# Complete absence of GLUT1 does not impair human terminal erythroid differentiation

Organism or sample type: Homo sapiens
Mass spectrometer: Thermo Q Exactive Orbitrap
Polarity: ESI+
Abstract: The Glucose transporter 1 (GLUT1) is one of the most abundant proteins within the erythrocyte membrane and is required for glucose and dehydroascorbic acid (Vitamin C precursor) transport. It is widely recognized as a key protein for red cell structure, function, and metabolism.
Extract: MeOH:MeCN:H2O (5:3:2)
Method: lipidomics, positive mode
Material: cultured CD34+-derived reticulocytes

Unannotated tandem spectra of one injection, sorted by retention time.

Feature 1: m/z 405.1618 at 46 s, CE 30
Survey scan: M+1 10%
[65.9479, 5] [92.0997, 9] [92.1049, 12] [193.1919, 5] [215.0764, 5] [323.1589, 100]

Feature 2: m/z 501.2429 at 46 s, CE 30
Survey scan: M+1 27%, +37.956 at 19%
[59.0612, 8] [191.0162, 8] [323.1604, 7] [419.2406, 100]

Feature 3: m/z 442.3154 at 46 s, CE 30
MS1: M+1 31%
[52.9377, 82] [60.5053, 94] [70.4045, 78] [76.3104, 100] [167.2231, 99]

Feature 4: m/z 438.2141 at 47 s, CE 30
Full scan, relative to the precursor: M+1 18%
[67.5149, 75] [94.6182, 83] [118.3197, 79] [118.5263, 100] [220.1490, 87] [284.5277, 90] [284.8486, 91] [291.8291, 82]

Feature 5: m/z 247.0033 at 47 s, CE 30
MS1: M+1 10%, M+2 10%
[56.3127, 10] [60.7815, 10] [61.4253, 9] [62.2179, 10] [104.9927, 100] [111.6519, 10] [124.1763, 10] [132.5455, 11] [149.6167, 13] [198.2981, 13] [199.0617, 14]

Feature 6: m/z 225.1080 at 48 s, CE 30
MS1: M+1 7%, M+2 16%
[86.8727, 3] [92.1045, 3] [101.0086, 18] [114.0916, 3] [119.0192, 61] [124.0247, 11] [137.0294, 19] [142.0349, 100] [160.0454, 30] [161.0657, 40] [165.0512, 5] [179.0764, 24] [184.0809, 4]

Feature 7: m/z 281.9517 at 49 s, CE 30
[92.1037, 96] [97.9107, 26] [101.0668, 27] [104.9926, 100] [216.9952, 33] [252.9108, 30]

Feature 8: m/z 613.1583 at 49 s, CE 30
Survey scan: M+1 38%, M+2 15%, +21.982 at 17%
[92.1024, 100] [180.8091, 51] [196.7968, 44] [231.0452, 49] [243.8903, 53] [505.3151, 63] [603.0684, 71]

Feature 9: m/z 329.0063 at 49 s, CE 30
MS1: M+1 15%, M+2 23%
[98.9845, 23] [104.9927, 100] [150.9565, 24] [153.1874, 24] [247.0056, 29]

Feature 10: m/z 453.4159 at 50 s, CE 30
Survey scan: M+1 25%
[55.8973, 12] [59.0612, 100] [160.8382, 13] [165.8828, 11] [184.1696, 12] [197.0214, 14] [332.9175, 15] [382.9780, 14] [395.3614, 32]

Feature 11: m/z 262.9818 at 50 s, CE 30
[86.0195, 18] [92.1031, 38] [101.0088, 32] [104.9927, 96] [116.0708, 19] [119.0189, 97] [137.0293, 36] [161.0294, 31] [161.0654, 100] [164.9299, 24] [179.0763, 73]

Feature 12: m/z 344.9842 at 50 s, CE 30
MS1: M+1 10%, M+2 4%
[104.9927, 100] [140.8706, 24] [261.0291, 22] [262.9820, 28]

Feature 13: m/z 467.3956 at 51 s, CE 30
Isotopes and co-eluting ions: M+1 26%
[59.0611, 100] [104.8895, 26] [175.8298, 31] [353.1943, 32] [391.0083, 32]

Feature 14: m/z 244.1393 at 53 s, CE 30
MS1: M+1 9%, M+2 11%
[71.0226, 3] [82.9991, 3] [92.1037, 5] [101.0088, 33] [119.0191, 100] [124.0246, 7] [137.0291, 29] [142.0349, 65] [143.0546, 4] [160.0453, 19] [161.0658, 97] [179.0406, 8] [179.0763, 48] [179.9772, 4] [184.0824, 6] [197.8426, 3]

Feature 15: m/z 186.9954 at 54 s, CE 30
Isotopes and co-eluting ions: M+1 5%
[51.3913, 5] [57.5033, 5] [60.6646, 5] [71.1414, 5] [79.7746, 5] [98.4347, 5] [102.1547, 6] [104.9927, 100]

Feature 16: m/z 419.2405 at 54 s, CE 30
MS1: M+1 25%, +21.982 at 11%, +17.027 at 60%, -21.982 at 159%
[59.0612, 27] [92.1041, 25] [117.9013, 19] [135.0807, 55] [209.1172, 61] [419.2408, 100]

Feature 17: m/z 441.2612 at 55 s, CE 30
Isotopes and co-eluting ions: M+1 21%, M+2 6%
[57.0325, 42] [64.0273, 46] [92.1042, 100] [192.8763, 54] [286.8567, 59] [441.2556, 66]

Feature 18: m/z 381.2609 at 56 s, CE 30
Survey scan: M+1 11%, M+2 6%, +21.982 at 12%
[50.2038, 19] [54.8787, 21] [56.4711, 20] [59.7306, 24] [61.3357, 22] [62.4539, 21] [63.9649, 24] [70.4375, 22] [79.4317, 30] [99.3715, 26] [111.8634, 26] [132.6151, 26] [381.2600, 100]

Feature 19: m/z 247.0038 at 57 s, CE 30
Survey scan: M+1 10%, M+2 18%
[89.9100, 20] [92.1029, 24] [104.9930, 100] [113.4648, 21]

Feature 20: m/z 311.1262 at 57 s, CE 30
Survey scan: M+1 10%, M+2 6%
[92.1003, 51] [92.1053, 100] [105.0905, 44] [138.8827, 48] [290.7726, 57]

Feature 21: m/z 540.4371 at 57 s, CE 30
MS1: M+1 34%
[76.8764, 87] [89.8950, 86] [275.1179, 88] [327.9325, 100] [409.2043, 83] [425.9756, 80]

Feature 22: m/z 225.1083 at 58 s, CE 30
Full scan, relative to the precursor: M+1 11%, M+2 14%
[92.1032, 5] [95.0862, 3] [101.0089, 13] [109.0646, 2] [119.0191, 56] [124.0241, 11] [134.9722, 2] [137.0294, 17] [142.0349, 100] [146.9707, 2] [160.0455, 33] [161.0659, 38] [165.0516, 4] [179.0399, 2] [179.0764, 25] [183.1136, 2] [184.0823, 4] [185.9170, 2]

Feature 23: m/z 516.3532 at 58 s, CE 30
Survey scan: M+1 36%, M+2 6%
[58.7317, 40] [58.8377, 51] [62.1709, 45] [102.7318, 49] [104.9517, 46] [113.2637, 55] [116.1516, 47] [219.1737, 100] [270.5235, 55] [297.5891, 55]

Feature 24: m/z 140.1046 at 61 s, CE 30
[56.9657, 13] [57.9356, 10] [74.0971, 15] [92.1047, 11] [93.9650, 6] [98.9758, 100] [98.9848, 14] [111.0659, 13] [112.0749, 9] [114.0882, 7] [116.9724, 59] [116.9860, 88] [134.9967, 36] [140.1057, 25]

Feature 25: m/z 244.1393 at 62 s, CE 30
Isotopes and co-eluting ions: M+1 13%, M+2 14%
[72.9248, 3] [92.1023, 6] [101.0088, 30] [101.9503, 3] [119.0191, 100] [124.0244, 9] [137.0294, 30] [142.0349, 66] [160.0453, 21] [161.0292, 6] [161.0658, 98] [179.0408, 4] [179.0761, 46] [184.0823, 9]

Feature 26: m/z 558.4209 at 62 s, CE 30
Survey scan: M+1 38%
[51.0642, 67] [82.9453, 89] [89.0603, 100] [323.3854, 100] [365.8080, 84]

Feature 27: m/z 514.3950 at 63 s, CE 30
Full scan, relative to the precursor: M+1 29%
[83.2909, 83] [92.1018, 93] [159.4131, 89] [188.1334, 81] [194.5838, 100]

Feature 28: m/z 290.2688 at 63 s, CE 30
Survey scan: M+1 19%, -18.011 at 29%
[59.8865, 33] [80.9532, 42] [180.9090, 39] [193.0040, 36] [242.2468, 57] [290.2680, 100]

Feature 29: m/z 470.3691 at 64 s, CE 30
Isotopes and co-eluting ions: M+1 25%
[50.0959, 46] [51.2700, 42] [56.7011, 46] [89.0603, 100] [92.1045, 74] [97.7411, 50] [241.2327, 52]

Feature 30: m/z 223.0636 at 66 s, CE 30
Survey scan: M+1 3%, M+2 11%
[55.0209, 29] [77.9013, 27] [98.9757, 34] [107.0498, 37] [108.8727, 33] [124.8321, 30] [146.8678, 30] [149.0233, 100] [223.0635, 97]

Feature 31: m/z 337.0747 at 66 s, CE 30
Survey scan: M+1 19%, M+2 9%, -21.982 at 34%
[53.5463, 71] [56.0154, 70] [58.8778, 87] [59.8937, 83] [70.1869, 76] [71.4650, 81] [98.6760, 79] [99.7266, 89] [101.4310, 85] [128.2156, 100] [149.3996, 85]

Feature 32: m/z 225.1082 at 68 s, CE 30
[92.1028, 4] [100.1121, 2] [101.0087, 20] [101.9488, 2] [119.0191, 59] [124.0244, 13] [137.0294, 15] [142.0349, 100] [160.0453, 27] [161.0658, 38] [165.0515, 3] [179.0763, 19] [184.0818, 3] [207.1488, 3]

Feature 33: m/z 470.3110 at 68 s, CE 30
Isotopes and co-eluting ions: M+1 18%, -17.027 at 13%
[92.1036, 44] [175.0963, 100] [219.1741, 37] [406.9777, 33]

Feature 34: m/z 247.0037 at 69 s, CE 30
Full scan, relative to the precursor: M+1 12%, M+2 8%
[61.0247, 18] [92.1023, 26] [104.9928, 100] [121.0172, 26] [126.1565, 22] [228.7707, 21]

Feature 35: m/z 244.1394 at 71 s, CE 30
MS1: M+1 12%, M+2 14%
[101.0087, 29] [109.0583, 3] [119.0191, 100] [124.0244, 8] [137.0293, 28] [142.0349, 61] [143.0560, 4] [160.0451, 15] [161.0658, 93] [179.0763, 44] [233.9459, 4]

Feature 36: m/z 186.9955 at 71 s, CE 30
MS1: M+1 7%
[63.0243, 10] [92.1036, 34] [98.9848, 13] [104.9926, 100]

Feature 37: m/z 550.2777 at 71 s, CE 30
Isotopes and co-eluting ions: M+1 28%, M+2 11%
[62.6972, 47] [63.1969, 59] [76.0085, 60] [81.7884, 55] [82.3001, 51] [83.5669, 65] [92.1041, 100] [146.9182, 61]

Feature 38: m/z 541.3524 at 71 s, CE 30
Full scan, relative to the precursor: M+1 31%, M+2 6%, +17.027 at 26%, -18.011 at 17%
[80.0041, 27] [92.1042, 100] [95.0954, 27] [134.8188, 25] [346.0966, 35] [437.9189, 30] [472.2719, 31] [527.1255, 35]

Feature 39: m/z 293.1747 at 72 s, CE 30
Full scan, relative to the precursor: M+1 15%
[50.0106, 11] [92.1032, 15] [101.0601, 19] [209.1173, 19] [222.1606, 16] [222.7494, 16] [237.1114, 20] [257.2265, 13] [293.1739, 100]

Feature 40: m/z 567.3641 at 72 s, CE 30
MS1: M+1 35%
[59.0611, 66] [92.1043, 50] [95.9713, 51] [108.9050, 52] [291.1204, 54] [301.2149, 65] [443.9079, 51] [503.1528, 49] [567.3603, 100]

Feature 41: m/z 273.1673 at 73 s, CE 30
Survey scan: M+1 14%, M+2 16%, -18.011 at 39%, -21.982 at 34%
[106.0936, 20] [158.1919, 19] [234.1914, 23] [273.1648, 100]

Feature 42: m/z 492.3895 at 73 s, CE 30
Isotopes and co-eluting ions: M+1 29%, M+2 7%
[59.0612, 100] [69.0708, 46] [75.0588, 43] [89.0602, 91] [92.1041, 54] [107.0859, 95] [121.1013, 69] [132.1659, 40] [133.0857, 59] [149.1327, 48] [151.0962, 52] [163.1481, 90] [190.2380, 47] [239.1492, 52] [436.8798, 48]

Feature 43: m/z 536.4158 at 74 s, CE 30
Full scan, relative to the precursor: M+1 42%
[79.3453, 65] [84.1244, 72] [111.6955, 100] [121.2727, 69] [171.9511, 69] [197.2974, 71] [306.7395, 79] [464.5573, 84]

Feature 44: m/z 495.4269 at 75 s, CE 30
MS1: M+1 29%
[59.0613, 100] [62.9645, 6] [92.1028, 14] [143.9870, 6] [258.9289, 6] [291.1547, 7] [380.4292, 8] [389.8967, 7]

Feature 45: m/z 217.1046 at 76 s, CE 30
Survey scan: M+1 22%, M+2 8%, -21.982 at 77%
[112.9418, 6] [114.0926, 10] [175.9996, 12] [194.0090, 11] [217.1046, 100]

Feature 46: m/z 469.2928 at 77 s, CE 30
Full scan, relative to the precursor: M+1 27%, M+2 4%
[58.0053, 68] [63.9808, 69] [76.0006, 72] [100.9152, 79] [182.0828, 93] [432.3093, 90] [469.2891, 100]

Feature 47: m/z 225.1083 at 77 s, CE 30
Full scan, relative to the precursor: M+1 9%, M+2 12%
[65.9754, 2] [81.0700, 3] [92.1013, 5] [92.1063, 3] [101.0088, 14] [119.0191, 56] [124.0246, 14] [137.0292, 13] [142.0349, 100] [160.0453, 19] [161.0657, 38] [179.0766, 18]

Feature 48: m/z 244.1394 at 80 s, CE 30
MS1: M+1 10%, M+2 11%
[73.9422, 2] [79.0636, 3] [82.9989, 3] [94.0867, 3] [101.0086, 29] [101.9504, 3] [119.0191, 100] [124.0245, 9] [137.0294, 30] [142.0349, 64] [143.0558, 4] [160.0455, 18] [161.0298, 4] [161.0659, 99] [179.0401, 4] [179.0762, 50] [184.0819, 8] [202.0925, 4]

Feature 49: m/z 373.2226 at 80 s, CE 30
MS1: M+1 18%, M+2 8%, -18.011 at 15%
[59.0611, 25] [85.9462, 11] [173.0328, 23] [211.0452, 47] [263.1140, 23] [279.1077, 92] [331.1752, 100]

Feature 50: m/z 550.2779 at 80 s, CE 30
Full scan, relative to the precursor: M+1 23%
[92.1019, 100] [129.0551, 64] [154.1387, 51] [191.0821, 56] [300.3426, 55] [323.8464, 55] [388.7439, 58]

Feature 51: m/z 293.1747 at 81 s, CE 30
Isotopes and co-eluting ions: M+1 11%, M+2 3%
[66.9407, 13] [88.0172, 14] [91.0454, 16] [92.1043, 24] [209.1175, 18] [237.1120, 34] [293.1733, 100]
